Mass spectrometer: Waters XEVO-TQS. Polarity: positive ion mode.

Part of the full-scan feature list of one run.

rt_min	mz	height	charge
9.16	573.752	3.7e7	-
9.16	543.085	3.6e7	-
9.16	848.842	3.6e7	-
9.16	521.830	3.5e7	-
9.16	848.906	3.2e7	-
9.16	848.970	3.1e7	-
9.19	521.189	5.5e7	-
9.19	521.638	5.4e7	-
9.19	849.354	4.3e7	-
9.23	146.297	9.8e7	-
9.23	147.898	8.5e7	-
9.23	147.834	8.3e7	-
9.23	148.090	8.2e7	-
9.23	148.026	7.9e7	-
9.23	147.770	7.8e7	-
9.23	147.706	7.7e7	-
9.23	147.962	7.4e7	-
9.23	147.642	7.4e7	-
9.23	147.578	7.1e7	-
9.23	148.154	6.9e7	-
9.23	147.514	6.4e7	-
9.23	326.871	4.0e7	-
9.23	612.164	3.8e7	-
9.23	612.292	3.8e7	-
9.23	612.420	3.6e7	-
9.23	612.228	3.6e7	-
9.23	612.100	3.5e7	-
9.26	171.464	9.5e7	-
9.26	173.897	8.3e7	-
9.26	173.961	8.2e7	-
9.26	173.705	8.0e7	-
9.26	174.153	7.5e7	-
9.26	174.089	7.5e7	-
9.26	173.833	7.5e7	-
9.26	174.217	7.2e7	-
9.26	174.025	7.2e7	-
9.26	173.641	7.0e7	-
9.26	173.769	6.9e7	-
9.26	172.360	6.5e7	-
9.26	173.577	6.3e7	-
9.26	174.281	5.3e7	-
9.26	699.999	5.3e7	-
9.26	700.063	5.2e7	-
9.26	326.936	4.5e7	-
9.26	423.873	4.2e7	-
9.26	421.952	4.1e7	-
9.26	423.745	4.0e7	-
9.26	423.681	3.9e7	-
9.26	423.809	3.8e7	-
9.26	421.504	3.7e7	-
9.26	421.760	3.7e7	-
9.26	421.824	3.6e7	-
9.26	424.001	3.6e7	-
9.26	424.065	3.6e7	-
9.26	423.617	3.4e7	-
9.26	423.937	3.4e7	-
9.26	423.489	3.4e7	-
9.26	421.696	3.4e7	-
9.26	421.888	3.3e7	-
9.26	421.568	3.3e7	-
9.26	423.553	3.2e7	-
9.26	424.129	3.0e7	-
9.26	421.440	2.9e7	-
9.30	697.695	6.0e7	-
9.30	697.823	6.0e7	-
9.30	699.807	6.0e7	-
9.30	697.759	5.8e7	-
9.30	699.871	5.7e7	-
9.30	697.887	5.7e7	-
9.30	697.439	5.1e7	-
9.30	697.311	5.0e7	-
9.30	698.015	5.0e7	-
9.30	699.935	5.0e7	-
9.33	268.028	4.3e7	-
9.33	265.594	4.1e7	-
9.33	267.707	4.1e7	-
9.33	267.771	3.7e7	-
9.33	267.899	3.7e7	-
9.33	267.643	3.6e7	-
9.33	266.107	3.6e7	-
9.33	267.579	3.6e7	-
9.33	267.835	3.6e7	-
9.33	267.963	3.5e7	-
9.33	267.515	3.4e7	-
9.33	268.091	3.2e7	-
9.33	267.451	3.2e7	-
9.33	266.171	3.1e7	-
9.33	267.387	3.0e7	-
9.33	268.156	2.8e7	-
9.36	167.109	1.0e8	-
9.36	125.548	1.0e8	-
9.36	167.173	9.9e7	-
9.36	166.597	9.5e7	-
9.36	166.661	9.4e7	-
9.36	167.237	9.4e7	-
9.36	125.484	9.1e7	-
9.36	166.533	8.0e7	-
9.36	265.850	4.2e7	-
9.36	138.869	4.2e7	-
9.36	139.061	4.1e7	-
